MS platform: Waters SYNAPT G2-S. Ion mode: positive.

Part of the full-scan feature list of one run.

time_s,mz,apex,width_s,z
416,261.109,1.1e4,17,-
416,251.128,7.5e3,12,-
416,533.234,4.3e3,17,-
416,193.121,1.9e3,20,-
421,255.211,2.3e4,20,-
421,384.274,1.3e4,20,-
421,273.221,8.2e3,29,-
421,437.213,7.1e3,20,-
421,393.151,4.4e3,12,-
421,172.976,3.9e3,62,-
421,367.138,3.3e3,20,-
421,232.997,2.6e3,25,-
424,414.299,3.3e4,20,1
424,281.226,5.3e3,20,-
424,339.268,2.3e3,20,-
429,250.178,7.5e3,15,-
429,189.164,5.5e3,15,-
429,203.180,5.2e3,15,-
429,342.263,4.4e3,20,-
429,175.148,2.9e3,15,-
429,149.133,2.7e3,20,-
429,215.179,2.2e3,29,-
433,279.093,3.5e3,17,-
433,355.263,3.3e3,20,-
433,301.075,3.2e3,20,-
436,288.290,1.5e5,12,-
436,591.313,6.0e3,28,-
436,513.267,1.9e3,17,-
441,115.965,2.7e3,154,-
441,395.166,2.4e3,12,-
441,271.188,2.2e3,13,-
444,100.957,2.9e3,147,-
449,141.984,2.1e3,159,-
453,350.253,2.7e3,25,1
457,416.315,4.5e3,23,-
461,316.321,1.5e4,12,-
473,268.263,2.3e4,28,-
477,139.988,5.1e3,167,-
481,337.105,7.0e4,20,-
481,307.188,5.6e3,16,-
486,359.240,2.2e4,12,-
486,332.331,3.8e3,15,-
492,241.178,3.8e3,23,-
505,235.169,8.8e3,16,-
514,365.135,6.8e4,15,-
517,335.219,1.0e4,12,-
517,313.234,2.8e3,20,-
517,654.383,2.1e3,15,-
517,399.251,1.9e3,29,-
521,335.125,3.6e4,15,1
521,361.234,1.7e4,24,-
521,579.352,1.0e4,24,-
521,566.329,9.5e3,24,-
521,551.320,8.7e3,20,-
521,351.099,6.7e3,12,-
521,610.359,3.0e3,24,-
521,535.327,2.7e3,15,-
521,279.193,2.6e3,20,-
526,301.141,4.1e4,13,-
526,683.405,2.8e4,25,-
526,681.430,2.1e4,17,-
526,661.392,1.8e4,13,-
526,724.954,1.5e4,17,-
526,747.469,4.4e3,20,-
526,507.294,4.2e3,12,-
526,478.279,3.4e3,17,-
526,493.284,2.3e3,25,-
526,640.382,2.2e3,17,-
526,149.024,2.2e3,17,-
529,617.366,1.4e4,20,-
529,593.379,1.3e4,17,-
529,548.850,1.1e4,24,-
529,636.902,8.0e3,13,2
529,551.829,7.9e3,12,-
529,596.355,4.9e3,13,-
529,529.315,4.2e3,17,1
529,526.837,3.4e3,12,-
534,815.510,2.1e4,17,-
534,485.289,1.1e4,17,-
534,504.824,3.0e3,17,-
537,683.432,5.5e4,17,-
537,639.407,2.8e4,20,-
537,766.529,1.2e4,13,-
537,595.379,6.8e3,12,1
537,283.224,6.0e3,20,-
537,590.424,5.2e3,12,-
537,685.438,4.7e3,29,-
537,327.251,2.6e3,17,-
537,604.402,1.9e3,17,1
542,331.224,1.6e4,15,-
542,463.303,1.3e4,15,-
542,551.355,4.6e3,12,-
542,313.213,3.5e3,15,-
546,309.203,9.3e3,20,-
546,363.250,4.2e3,20,-
549,376.318,2.8e3,20,-
554,369.351,6.7e3,28,1
554,305.245,1.8e3,20,-
558,341.266,9.3e4,17,1
558,297.240,7.7e4,17,1
